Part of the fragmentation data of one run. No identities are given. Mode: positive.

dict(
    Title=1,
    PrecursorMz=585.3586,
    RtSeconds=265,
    peak_list=[(572.4819, 45), (562.2620, 54), (556.5175, 43), (551.2974, 46), (525.2922, 54), (523.2657, 43), (463.2598, 65), (453.7253, 56), (446.0401, 44), (440.1191, 42), (435.2220, 55), (415.2515, 52), (394.2198, 47), (393.2020, 57), (327.1987, 51), (239.1518, 43), (221.1391, 59), (214.1227, 66), (207.1034, 43), (199.0965, 47), (177.1119, 100)]
)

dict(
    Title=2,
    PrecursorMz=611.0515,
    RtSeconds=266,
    peak_list=[(567.3081, 29), (526.2943, 30), (525.2947, 31), (523.2718, 60), (481.2542, 56), (437.2349, 32), (419.2216, 37), (394.2163, 29), (393.2090, 63), (331.1736, 45), (221.1356, 47), (210.1154, 34), (199.1273, 35), (188.1013, 59), (177.1126, 100)]
)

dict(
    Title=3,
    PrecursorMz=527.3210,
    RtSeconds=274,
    peak_list=[(525.2889, 48), (509.8776, 24), (482.2682, 41), (481.2628, 42), (463.2485, 26), (437.2369, 100), (435.2204, 25), (424.4775, 22), (393.2133, 46), (349.1888, 38), (349.1435, 23), (315.1739, 29), (309.1862, 26), (303.1467, 29), (265.1689, 27), (243.1217, 27), (221.1380, 37), (196.0805, 40), (177.1125, 87), (175.0891, 26)]
)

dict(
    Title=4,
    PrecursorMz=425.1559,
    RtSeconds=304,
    peak_list=[(425.1541, 100), (420.0722, 6), (411.0904, 7), (409.1970, 6), (407.1197, 6), (399.0263, 10), (382.1307, 7), (379.1764, 5), (371.2086, 7), (360.0455, 10), (335.1423, 6), (334.1574, 6), (317.1029, 6), (311.1456, 5), (305.0964, 7), (301.0709, 5), (296.0660, 6), (294.8254, 7), (294.1395, 6), (290.0869, 6), (289.1023, 5), (285.0897, 7), (279.0873, 8), (262.0060, 7), (233.0440, 8), (210.0499, 5), (208.0886, 5), (196.9024, 6)]
)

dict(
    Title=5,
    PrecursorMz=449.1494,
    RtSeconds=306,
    peak_list=[(411.1087, 2), (395.1096, 2), (394.0884, 9), (393.0877, 53), (366.0457, 2), (355.0359, 8), (338.0738, 2), (338.0275, 15), (337.1117, 3), (337.0244, 100), (309.0921, 2), (307.0171, 4), (305.1517, 2), (288.1075, 2), (264.9886, 2), (264.0489, 2), (260.9930, 6), (257.0795, 2), (254.9788, 3), (243.0768, 2), (241.1244, 2), (239.0439, 3), (227.0459, 4), (225.1940, 3), (201.1625, 2), (187.0171, 2), (181.0880, 3), (177.0457, 3)]
)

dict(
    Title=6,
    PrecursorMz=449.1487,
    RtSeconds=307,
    peak_list=[(411.0990, 3), (404.0046, 3), (394.0890, 18), (393.0888, 31), (388.2630, 4), (369.9450, 3), (368.2751, 4), (342.2823, 3), (339.0246, 5), (338.0274, 16), (337.0827, 4), (337.0219, 100), (327.0619, 4), (313.1158, 4), (313.0844, 4), (307.0194, 4), (306.1729, 3), (305.0802, 3), (297.0073, 3), (260.1176, 4), (230.9861, 3), (227.0407, 3), (223.0922, 3), (222.0618, 3), (219.1609, 3), (215.0303, 3), (203.0319, 3), (166.9998, 3)]
)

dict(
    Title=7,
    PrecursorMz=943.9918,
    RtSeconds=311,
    peak_list=[(943.9983, 100), (940.5567, 12), (902.0598, 8), (901.9970, 20), (874.9798, 9), (827.1251, 6), (815.0310, 7), (813.0063, 8), (725.7809, 7), (695.6620, 8), (677.9526, 7), (650.8080, 9), (575.1499, 7), (502.1118, 10), (498.1436, 10), (480.4757, 10), (464.3946, 8), (451.4937, 7), (424.4671, 7), (392.1068, 7), (389.0898, 10), (367.9680, 9), (331.1270, 8), (328.0577, 8), (326.9174, 7), (222.1442, 7), (185.0397, 8), (179.1306, 6)]
)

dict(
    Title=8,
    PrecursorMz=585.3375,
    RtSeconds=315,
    peak_list=[(570.3130, 7), (372.2286, 5), (371.2190, 22), (358.0964, 5), (341.9026, 5), (341.1744, 5), (337.6671, 7), (335.0265, 5), (326.4012, 5), (324.6620, 6), (324.2162, 10), (291.0530, 5), (285.1179, 7), (284.1381, 6), (257.1394, 5), (242.1335, 8), (227.1493, 5), (222.0863, 7), (217.1435, 6), (217.1223, 11), (216.1239, 100), (215.0690, 5), (212.8931, 5), (209.0950, 6), (203.1767, 5), (203.1093, 5), (202.1042, 15), (175.1206, 5)]
)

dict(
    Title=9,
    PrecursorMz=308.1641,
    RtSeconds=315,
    peak_list=[(308.1674, 100), (306.2747, 16), (289.0919, 11), (280.1758, 14), (279.0678, 10), (278.0616, 56), (273.1184, 11), (265.0706, 11), (253.1007, 15), (252.0990, 70), (245.0763, 12), (244.0753, 11), (229.1647, 12), (223.1260, 12), (214.0567, 20), (209.0981, 14), (208.0854, 11), (207.0773, 28), (206.1005, 18), (205.1806, 13), (204.0981, 15), (194.0729, 10), (188.1069, 15), (180.0929, 15), (176.0656, 15), (175.0618, 17), (174.0537, 14), (171.0626, 11)]
)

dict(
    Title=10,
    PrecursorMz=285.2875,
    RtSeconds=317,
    peak_list=[(272.1344, 1), (268.0250, 1), (249.1830, 1), (242.2398, 3), (241.2350, 18), (240.2327, 100), (233.0088, 1), (225.2225, 1), (224.2366, 22), (216.0463, 1), (210.1073, 1), (200.0697, 1), (195.1184, 1), (185.1140, 1), (171.0523, 1)]
)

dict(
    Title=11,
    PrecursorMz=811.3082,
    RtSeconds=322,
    peak_list=[(667.1580, 6), (656.1384, 7), (636.8092, 6), (624.3604, 12), (613.2313, 6), (599.5093, 7), (584.9559, 6), (581.0148, 6), (566.0773, 8), (565.0722, 7), (561.7894, 6), (539.0095, 6), (524.2950, 7), (462.1153, 6), (429.2448, 8), (428.1606, 7), (427.1028, 6), (426.1429, 22), (425.1353, 100), (423.0830, 7), (422.2721, 7), (410.1676, 13), (409.1630, 50), (312.1612, 7), (311.1441, 6), (295.1062, 6), (281.0017, 6), (280.8007, 6)]
)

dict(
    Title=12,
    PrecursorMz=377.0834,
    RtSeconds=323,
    peak_list=[(377.0865, 100), (375.1496, 11), (363.0598, 8), (362.0638, 18), (340.2285, 8), (339.2181, 12), (332.0329, 8), (327.0238, 9), (318.0835, 7), (315.1313, 8), (313.0865, 18), (302.1089, 14), (301.0818, 8), (300.0791, 8), (295.0484, 7), (291.2090, 7), (286.0974, 9), (283.0735, 17), (273.0905, 42), (256.0394, 7), (255.1143, 9), (249.2013, 12), (247.1162, 9), (228.0975, 8), (223.0903, 12), (220.1319, 10), (209.0787, 11), (182.0673, 9)]
)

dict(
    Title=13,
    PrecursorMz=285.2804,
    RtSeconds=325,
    peak_list=[(282.1045, 5), (272.0353, 14), (258.0777, 13), (256.0495, 6), (255.2652, 19), (254.2471, 100), (242.1542, 17), (241.2397, 15), (240.2328, 26), (238.1341, 11), (225.0936, 6), (214.2189, 31), (211.0821, 12), (209.9899, 14), (187.0811, 7), (184.1128, 9), (181.0960, 11), (176.0408, 18)]
)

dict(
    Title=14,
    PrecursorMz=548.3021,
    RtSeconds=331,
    peak_list=[(532.0884, 16), (531.1862, 13), (518.3178, 13), (466.6726, 18), (446.1883, 15), (440.0447, 15), (435.1350, 16), (425.2188, 22), (424.2198, 25), (423.2221, 100), (402.0281, 16), (397.0205, 15), (350.1793, 25), (342.0760, 15), (330.1595, 63), (322.1364, 15), (299.2027, 19), (295.1222, 17), (290.1787, 17), (287.0843, 14), (262.1256, 21), (242.1232, 15), (233.0715, 17), (227.0949, 17), (217.1617, 18), (199.1560, 29), (199.1235, 36), (178.1333, 14)]
)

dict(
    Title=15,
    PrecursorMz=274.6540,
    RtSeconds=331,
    peak_list=[(272.2431, 7), (269.1023, 7), (268.1199, 7), (260.1598, 7), (257.2703, 7), (256.2705, 10), (249.9980, 12), (235.1720, 23), (228.9888, 14), (226.1059, 28), (225.1022, 100), (222.1480, 9), (209.0228, 10), (205.1202, 13), (199.1218, 33), (191.0270, 4), (190.1587, 8), (182.9884, 11)]
)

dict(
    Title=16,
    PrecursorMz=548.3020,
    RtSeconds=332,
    peak_list=[(525.2889, 15), (505.9311, 14), (498.9920, 10), (474.0922, 12), (471.2736, 20), (463.0239, 14), (458.8794, 13), (424.2181, 31), (423.2197, 100), (418.1856, 11), (402.0631, 11), (375.1914, 15), (343.0853, 11), (336.7650, 12), (331.0983, 13), (330.1606, 11), (329.1805, 13), (311.1299, 15), (307.0190, 17), (294.9633, 12), (288.1609, 12), (251.1209, 13), (238.1437, 13), (235.1180, 10), (231.0947, 11), (225.0111, 11), (199.1251, 29), (197.1041, 12)]
)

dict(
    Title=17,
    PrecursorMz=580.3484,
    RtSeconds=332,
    peak_list=[(467.2643, 19), (420.3007, 29), (335.2122, 9), (331.1397, 20), (314.1118, 14), (312.1705, 9), (308.2213, 18), (307.2172, 51), (295.1436, 12), (293.2012, 8), (284.1747, 49), (281.2085, 8), (280.2065, 44), (279.1918, 12), (278.1898, 44), (276.1726, 9), (267.1925, 15), (266.1909, 100), (239.1559, 15), (210.1264, 11), (199.0873, 41), (196.1111, 8), (194.0972, 13), (183.0927, 13), (182.0975, 10), (182.0596, 10), (180.0807, 11), (171.0921, 12)]
)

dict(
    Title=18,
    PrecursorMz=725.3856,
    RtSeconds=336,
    peak_list=[(566.3497, 6), (565.3374, 16), (455.2649, 21), (439.2413, 14), (438.2383, 95), (421.2181, 12), (408.2955, 10), (323.2162, 15), (319.1422, 23), (314.1143, 7), (309.1780, 17), (306.1864, 20), (302.1088, 12), (296.2195, 7), (295.2184, 44), (285.0890, 6), (279.1906, 27), (278.1908, 100), (271.1292, 21), (268.2137, 7), (267.1893, 10), (266.1904, 58), (253.1774, 20), (252.1752, 52), (194.0979, 7), (184.1098, 5), (182.0621, 13), (171.0897, 7)]
)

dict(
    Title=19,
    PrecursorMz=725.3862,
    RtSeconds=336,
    peak_list=[(566.3378, 7), (565.3381, 13), (456.2672, 6), (455.2639, 9), (439.2416, 14), (438.2398, 65), (408.3008, 12), (324.2046, 4), (319.1417, 5), (314.1120, 14), (309.1801, 19), (306.1862, 12), (302.1109, 11), (296.2209, 9), (295.2173, 41), (292.1532, 6), (279.1947, 20), (278.1898, 100), (271.1292, 12), (267.1917, 5), (266.1898, 37), (253.1778, 9), (252.1741, 45), (243.1348, 6), (210.1265, 4), (194.0940, 5), (182.0960, 5), (182.0603, 10)]
)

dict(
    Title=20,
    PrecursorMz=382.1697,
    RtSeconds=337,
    peak_list=[(380.0440, 72), (365.1135, 100), (354.1629, 71), (341.1394, 50), (339.2330, 45), (335.2515, 46), (334.2342, 40), (328.1512, 38), (326.1013, 54), (326.0794, 36), (319.1003, 45), (316.0833, 46), (313.0869, 34), (312.0601, 33), (307.1274, 43), (299.0869, 32), (279.0405, 47), (266.9878, 63), (266.1852, 63), (252.1763, 76), (251.1250, 33), (239.1729, 47), (226.1160, 44), (209.0994, 61), (198.0666, 35), (185.1320, 49), (182.0947, 38), (182.0438, 42)]
)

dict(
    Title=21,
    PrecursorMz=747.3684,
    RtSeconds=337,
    peak_list=[(747.3673, 100), (744.1687, 4), (731.3475, 11), (730.3342, 32), (701.3287, 6), (659.3708, 4), (658.3532, 17), (649.3644, 4), (648.3506, 6), (647.3508, 17), (635.3486, 4), (633.3148, 11), (630.3179, 5), (615.3194, 7), (611.2550, 11), (587.3116, 4), (581.9773, 4), (576.5084, 4), (575.5060, 9), (522.2345, 7), (511.2580, 4), (497.1982, 5), (395.4736, 4), (303.1119, 4), (235.2219, 4), (233.0630, 4), (230.1484, 4), (220.0953, 4)]
)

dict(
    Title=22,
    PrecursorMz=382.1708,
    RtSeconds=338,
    peak_list=[(379.1472, 48), (365.1349, 93), (365.1042, 79), (361.1152, 66), (344.1212, 97), (335.2433, 68), (334.2386, 91), (326.1028, 100), (323.0903, 58), (310.0471, 56), (308.1154, 45), (299.0597, 52), (298.1216, 87), (293.2185, 49), (271.0890, 53), (269.1256, 53), (268.0425, 45), (266.1831, 59), (260.1331, 49), (257.1981, 64), (244.1134, 65), (242.0141, 73), (224.1379, 69), (220.1400, 48), (215.1442, 51), (198.1290, 73), (182.0967, 64), (168.0926, 60)]
)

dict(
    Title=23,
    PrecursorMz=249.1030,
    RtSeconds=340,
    peak_list=[(249.1057, 100), (245.0999, 5), (233.1072, 9), (208.0655, 6), (197.0875, 24), (189.0688, 46), (188.1492, 10), (171.0560, 71)]
)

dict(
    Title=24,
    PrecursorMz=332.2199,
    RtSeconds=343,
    peak_list=[(332.2224, 100), (330.2690, 6), (314.1148, 4), (313.1919, 5), (295.2083, 3), (276.9020, 7), (263.0914, 6), (262.1266, 5), (262.0988, 9), (259.0311, 5), (252.1979, 7), (249.1298, 7), (247.1379, 5), (244.0257, 10), (213.0578, 5), (208.1407, 7), (207.2077, 6), (203.0616, 13), (187.1154, 7), (185.1330, 6)]
)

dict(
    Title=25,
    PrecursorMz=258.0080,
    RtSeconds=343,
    peak_list=[(258.0070, 35), (256.2650, 10), (254.9954, 4), (244.9766, 2), (243.9846, 5), (242.9855, 17), (241.1035, 2), (240.0948, 3), (239.1340, 4), (229.1628, 4), (228.9644, 5), (227.9592, 21), (211.9959, 11), (211.0070, 14), (210.0052, 100), (208.9972, 8), (201.1686, 2), (196.1311, 2), (194.9842, 4), (184.8277, 3), (177.0278, 5)]
)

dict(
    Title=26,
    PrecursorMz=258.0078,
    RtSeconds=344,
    peak_list=[(258.0082, 36), (256.2676, 14), (242.9922, 14), (236.8301, 3), (234.0633, 10), (232.9670, 7), (232.1160, 8), (230.9753, 9), (230.0223, 20), (228.9732, 11), (227.9570, 4), (215.1363, 10), (211.9995, 6), (211.1669, 7), (210.0029, 100), (208.9973, 18), (207.9884, 7), (192.0782, 11), (183.0896, 9), (179.0241, 14), (178.0205, 8)]
)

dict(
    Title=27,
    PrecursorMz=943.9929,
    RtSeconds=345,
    peak_list=[(943.9957, 100), (860.7628, 13), (851.2197, 9), (796.5565, 11), (783.0769, 8), (781.0883, 13), (778.2623, 10), (768.4479, 11), (762.3093, 9), (744.6866, 10), (737.2245, 10), (724.2117, 8), (715.0253, 9), (694.8616, 9), (689.1141, 11), (677.1866, 8), (632.0410, 14), (613.2347, 11), (536.0578, 10), (409.1805, 10), (386.4768, 9), (376.0680, 9), (365.1496, 10), (334.7502, 11), (327.1054, 12), (309.9596, 9), (285.2021, 9), (227.0860, 12)]
)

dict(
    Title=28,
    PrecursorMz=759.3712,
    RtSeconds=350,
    peak_list=[(713.9512, 9), (634.0339, 8), (599.3141, 10), (519.1793, 8), (491.2015, 6), (461.1742, 7), (455.2617, 18), (442.2855, 10), (439.2397, 22), (438.2383, 62), (421.2202, 7), (319.1409, 18), (314.1168, 16), (309.1801, 18), (306.1244, 7), (305.1134, 12), (302.1123, 21), (295.2160, 43), (285.0861, 7), (279.1932, 17), (278.1906, 100), (268.1945, 6), (267.1870, 8), (266.1893, 51), (252.1763, 42), (210.1296, 7), (187.0868, 6), (182.0610, 6)]
)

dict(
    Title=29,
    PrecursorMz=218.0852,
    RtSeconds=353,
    peak_list=[(217.1071, 100)]
)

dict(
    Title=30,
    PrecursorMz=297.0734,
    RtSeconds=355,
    peak_list=[(294.0709, 4), (282.2780, 16), (281.1574, 3), (269.2340, 4), (268.2632, 100), (251.1004, 3), (248.0662, 8), (242.0932, 4), (234.0843, 3), (233.9843, 4), (219.8874, 4), (216.0055, 5), (215.9807, 11), (215.0300, 4), (214.9973, 56), (197.9698, 9), (189.1615, 4), (187.0819, 4), (181.0910, 2)]
)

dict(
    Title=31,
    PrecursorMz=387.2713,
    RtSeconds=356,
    peak_list=[(387.2721, 100), (385.1848, 7), (378.0180, 5), (371.2123, 5), (344.1593, 3), (330.1180, 7), (328.2095, 8), (327.1848, 10), (318.1811, 6), (313.0700, 8), (311.0811, 4), (306.9980, 8), (288.9788, 7), (277.0927, 9), (275.0787, 3), (265.1706, 13), (265.0801, 11), (259.1378, 6), (259.0820, 7), (244.1879, 6), (236.0541, 8), (232.9305, 6), (225.0487, 7), (215.1756, 7), (175.0550, 10)]
)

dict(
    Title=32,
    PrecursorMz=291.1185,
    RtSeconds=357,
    peak_list=[(291.1214, 6), (289.1301, 3), (275.0891, 3), (272.0294, 1), (271.0335, 3), (253.1208, 6), (237.0676, 6), (236.8750, 2), (234.0880, 4), (225.0445, 4), (224.0467, 2), (218.0979, 5), (216.1356, 6), (215.0768, 3), (213.0758, 12), (212.0710, 100), (210.2062, 4), (206.1016, 3), (202.1327, 3), (202.1063, 6), (199.0645, 2), (193.0972, 5), (179.9899, 6), (175.0115, 5), (163.1091, 4)]
)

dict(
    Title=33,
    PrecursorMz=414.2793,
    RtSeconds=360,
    peak_list=[(412.2096, 2), (385.1945, 1), (378.1748, 1), (341.0523, 1), (340.6966, 1), (334.2368, 1), (316.1776, 9), (315.1747, 34), (297.1643, 2), (271.0878, 2), (250.2507, 2), (246.9077, 1), (238.1313, 13), (237.1274, 100), (236.9855, 1), (235.1174, 1), (228.9760, 1), (221.0747, 1), (219.1196, 2), (209.1345, 3), (209.0949, 2), (209.0455, 2), (207.0865, 1), (199.0952, 2), (197.0949, 1), (179.0843, 1), (178.0812, 2), (169.1089, 2)]
)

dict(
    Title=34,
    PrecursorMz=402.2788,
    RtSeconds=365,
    peak_list=[(400.0826, 5), (389.9892, 4), (385.8038, 6), (358.1865, 5), (352.0628, 6), (341.0854, 6), (337.1605, 6), (330.2715, 6), (315.1775, 13), (311.0751, 6), (310.0905, 5), (303.1850, 5), (300.2254, 7), (299.2022, 5), (293.0313, 5), (284.0380, 5), (268.8373, 5), (239.1241, 6), (238.1237, 11), (237.1259, 100), (234.2108, 6), (233.0872, 5), (223.1430, 7), (211.0964, 5), (210.1348, 5), (209.1491, 5), (206.9823, 6), (184.8326, 5)]
)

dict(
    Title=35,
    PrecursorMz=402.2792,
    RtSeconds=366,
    peak_list=[(400.3342, 5), (399.2644, 5), (397.1110, 8), (362.1614, 5), (343.2113, 7), (336.1562, 6), (333.1505, 5), (330.2272, 8), (316.1759, 23), (315.1768, 36), (306.2676, 8), (285.1814, 8), (271.1677, 6), (271.0869, 6), (257.1071, 5), (252.9646, 9), (245.1085, 6), (243.2148, 6), (238.1324, 23), (237.1276, 100), (228.9860, 6), (221.1133, 5), (219.1721, 8), (219.1472, 8), (195.0991, 8), (189.0450, 5), (175.0138, 5), (174.0993, 6)]
)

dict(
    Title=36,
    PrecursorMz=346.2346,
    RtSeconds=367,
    peak_list=[(346.2379, 100), (338.1154, 10), (332.0581, 8), (331.0513, 8), (327.1881, 7), (324.2229, 16), (310.0713, 15), (289.1632, 5), (282.1772, 12), (259.2188, 9), (259.1260, 15), (259.0949, 12), (258.1000, 9), (256.9389, 5), (248.2048, 11), (247.1983, 19), (243.0944, 10), (233.0807, 9), (232.1091, 11), (208.1214, 17), (203.0228, 7), (202.1105, 11), (192.9954, 13), (187.1429, 10)]
)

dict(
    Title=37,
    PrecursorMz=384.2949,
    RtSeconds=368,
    peak_list=[(382.1310, 13), (375.0365, 12), (374.1189, 11), (340.2951, 13), (327.1843, 11), (313.1344, 12), (310.0908, 14), (307.1574, 14), (301.2242, 31), (297.1017, 15), (290.1734, 10), (286.9528, 12), (284.8865, 11), (270.1227, 13), (269.1058, 14), (268.1454, 20), (268.0523, 17), (267.1754, 17), (267.1481, 50), (248.1213, 13), (237.1109, 13), (234.1827, 10), (226.1672, 14), (225.1126, 10), (212.0855, 16), (211.0837, 100), (197.0700, 21), (176.0136, 15)]
)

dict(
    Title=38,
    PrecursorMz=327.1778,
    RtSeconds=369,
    peak_list=[(310.3125, 18), (302.0569, 12), (284.2570, 15), (283.2018, 20), (280.1740, 6), (268.2633, 100), (257.9463, 13), (256.0398, 11), (230.1993, 14), (229.1784, 11), (227.1766, 12), (225.0973, 12), (217.0932, 29), (189.0657, 16), (187.0773, 16), (164.0097, 10)]
)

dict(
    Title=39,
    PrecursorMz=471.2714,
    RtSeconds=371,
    peak_list=[(471.2757, 73), (447.1804, 5), (431.2133, 17), (431.1097, 4), (430.3078, 4), (412.2024, 13), (411.1943, 15), (401.2435, 5), (374.8731, 6), (373.1668, 6), (372.1660, 39), (353.2410, 7), (340.1130, 6), (317.0847, 5), (311.2575, 6), (309.1288, 4), (307.2101, 5), (306.2403, 5), (300.2599, 28), (299.2584, 100), (299.0653, 7), (265.1388, 4), (247.0577, 4), (231.0621, 4), (229.0965, 5), (196.0412, 4), (177.1268, 6), (173.0146, 5)]
)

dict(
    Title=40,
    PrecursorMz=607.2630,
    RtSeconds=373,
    peak_list=[(607.2628, 100), (569.2967, 2), (563.2720, 1), (561.1534, 1), (493.2961, 1), (473.1302, 2), (463.0747, 2), (442.1278, 1), (438.2336, 2), (437.2341, 1), (435.2683, 2), (413.2913, 1), (373.0603, 1), (367.0808, 1), (364.6716, 2), (360.6788, 1), (350.9025, 1), (338.0999, 2), (319.2281, 1), (313.0812, 2), (309.0403, 1), (307.2198, 1), (283.0938, 2), (253.0444, 1), (240.1176, 1), (207.1400, 2), (195.0085, 2), (176.9946, 1)]
)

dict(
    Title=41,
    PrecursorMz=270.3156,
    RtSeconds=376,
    peak_list=[(270.3187, 100), (268.2072, 5), (254.0917, 7), (213.1212, 6), (180.0825, 13), (172.0696, 6)]
)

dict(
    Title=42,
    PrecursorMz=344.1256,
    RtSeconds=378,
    peak_list=[(344.1210, 31), (342.2058, 28), (341.1397, 27), (340.0543, 36), (325.1542, 47), (323.0393, 32), (322.0398, 43), (316.7047, 27), (312.0140, 33), (279.1184, 23), (275.1189, 31), (270.1609, 32), (269.1558, 100), (262.1903, 30), (258.0915, 53), (244.0765, 24), (234.0862, 30), (233.1103, 27), (232.1132, 67), (231.0846, 27), (228.0849, 41), (225.1180, 23), (217.0806, 22), (210.0647, 22), (203.1436, 42), (191.1436, 69), (176.0517, 43), (162.0675, 46)]
)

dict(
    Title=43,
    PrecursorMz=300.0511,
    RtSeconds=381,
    peak_list=[(300.0502, 100), (282.9928, 7), (268.2583, 21), (267.2308, 11), (266.0605, 39), (265.1327, 9), (262.9994, 14), (260.0291, 15), (254.0509, 10), (252.0416, 12), (242.1330, 10), (239.0829, 6), (239.0341, 9), (238.8665, 10), (237.0690, 12), (234.0892, 12), (223.2093, 16), (220.0633, 11), (212.0812, 13), (211.8908, 12), (210.2250, 14), (206.0044, 8), (199.1508, 8), (185.0789, 9), (183.1152, 13), (167.9954, 11)]
)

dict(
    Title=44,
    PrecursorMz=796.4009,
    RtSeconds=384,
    peak_list=[(794.3696, 20), (793.4842, 17), (705.1769, 16), (636.3559, 33), (595.3175, 17), (593.8082, 17), (549.0646, 16), (532.9835, 36), (489.8612, 16), (478.1596, 21), (455.2722, 34), (439.2426, 23), (438.2352, 73), (416.2832, 17), (406.1254, 24), (377.1470, 18), (319.1479, 35), (314.1102, 26), (309.1852, 28), (306.1813, 22), (302.1110, 47), (295.2172, 45), (278.1888, 100), (267.1985, 23), (266.1879, 53), (261.0924, 17), (252.1830, 30), (209.1038, 18)]
)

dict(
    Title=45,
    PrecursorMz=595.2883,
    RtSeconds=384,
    peak_list=[(595.2891, 100), (592.3831, 10), (578.3062, 11), (549.2935, 8), (493.1861, 13), (487.2225, 10), (478.7128, 13), (459.0310, 12), (449.1947, 11), (427.6679, 15), (426.1069, 8), (422.2444, 15), (402.2268, 9), (397.0630, 9), (389.0334, 9), (380.2062, 10), (369.3153, 10), (357.1663, 14), (352.8830, 9), (325.2659, 12), (305.1513, 9), (297.1514, 11), (273.0887, 9), (247.0141, 10), (232.0456, 11), (225.1075, 9), (223.1017, 9), (184.0638, 9)]
)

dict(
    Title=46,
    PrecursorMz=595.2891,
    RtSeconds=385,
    peak_list=[(595.2885, 100), (593.3657, 8), (593.2867, 6), (593.1729, 5), (579.2263, 4), (567.3000, 6), (564.7835, 6), (537.2637, 5), (519.1250, 5), (515.2248, 4), (502.1418, 4), (473.1888, 5), (442.0875, 5), (435.2003, 5), (431.1788, 6), (430.2044, 4), (400.1398, 5), (375.0809, 4), (327.1631, 6), (305.2021, 4), (289.2103, 5), (274.1071, 5), (266.8917, 6), (258.0425, 5), (241.0434, 5), (240.0826, 5), (220.0920, 5), (198.1593, 4)]
)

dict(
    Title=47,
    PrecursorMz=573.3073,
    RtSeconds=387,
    peak_list=[(545.3083, 20), (471.2646, 32), (442.4876, 7), (427.2356, 14), (426.2343, 18), (399.2437, 16), (398.3098, 8), (398.2456, 46), (330.1808, 7), (314.1559, 8), (313.1556, 36), (278.1183, 17), (277.1111, 7), (268.1498, 9), (250.1251, 21), (239.0618, 8), (238.1226, 22), (233.1635, 17), (228.1456, 8), (222.0952, 7), (221.0957, 28), (210.1397, 8), (199.1302, 7), (198.1279, 100), (193.1012, 7), (188.1444, 28), (183.0807, 13), (181.0978, 12)]
)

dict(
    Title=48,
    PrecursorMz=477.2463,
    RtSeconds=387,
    peak_list=[(477.2469, 100), (458.5586, 3), (457.5089, 3), (433.2325, 15), (432.2064, 3), (429.0909, 3), (421.0788, 3), (415.2238, 2), (414.2551, 3), (398.1852, 10), (397.1824, 51), (349.2013, 3), (334.9573, 3), (325.2635, 2), (320.9080, 2), (316.9387, 3), (313.2703, 14), (310.0822, 3), (288.2420, 3), (282.0558, 3), (270.1424, 3), (251.1541, 3), (251.1343, 3), (216.1264, 3), (202.1122, 4), (195.0051, 4), (188.1527, 2), (185.0176, 3)]
)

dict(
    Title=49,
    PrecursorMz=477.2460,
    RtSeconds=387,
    peak_list=[(477.2428, 100), (443.0149, 4), (433.2285, 6), (419.0405, 3), (405.2868, 4), (400.9344, 4), (399.1844, 6), (398.1912, 9), (397.1847, 44), (393.0572, 3), (389.0789, 3), (374.7880, 3), (365.1254, 3), (335.2309, 4), (329.1449, 3), (327.1794, 3), (325.1022, 3), (308.1450, 3), (294.1335, 5), (292.2613, 4), (277.0891, 4), (262.0692, 4), (253.0110, 3), (251.1522, 3), (251.1291, 4), (237.0526, 4), (195.0106, 3), (169.0462, 3)]
)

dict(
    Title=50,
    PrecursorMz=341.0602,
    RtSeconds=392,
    peak_list=[(324.2171, 7), (298.3148, 12), (286.0931, 10), (260.1248, 4), (258.1007, 11), (257.2616, 12), (256.2548, 9), (252.1250, 6), (252.0914, 14), (251.0651, 28), (234.0603, 16), (233.0735, 12), (233.0318, 13), (224.0693, 8), (223.0744, 100), (205.0667, 10), (195.0777, 47), (194.0791, 19), (187.1084, 7), (181.0637, 7), (177.0661, 12), (176.0584, 3), (167.0963, 10)]
)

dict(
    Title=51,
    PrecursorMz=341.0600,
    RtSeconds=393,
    peak_list=[(339.2239, 12), (321.0721, 12), (286.1253, 16), (273.1286, 10), (270.0638, 8), (258.1248, 12), (257.2560, 10), (253.0573, 11), (252.0776, 12), (251.0670, 36), (249.0549, 9), (234.0958, 13), (233.0624, 17), (224.9331, 5), (224.0748, 26), (223.1095, 11), (223.0747, 100), (222.8032, 4), (213.1469, 12), (205.0623, 11), (197.1098, 13), (195.0845, 61), (174.0997, 14), (167.0876, 13)]
)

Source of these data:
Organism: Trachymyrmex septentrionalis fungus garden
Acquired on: maXis
Material: fungus garden
Extract: dichloromethane/methanol
Method: C18 reversed phase, ESI, maXis Q-TOF
Title: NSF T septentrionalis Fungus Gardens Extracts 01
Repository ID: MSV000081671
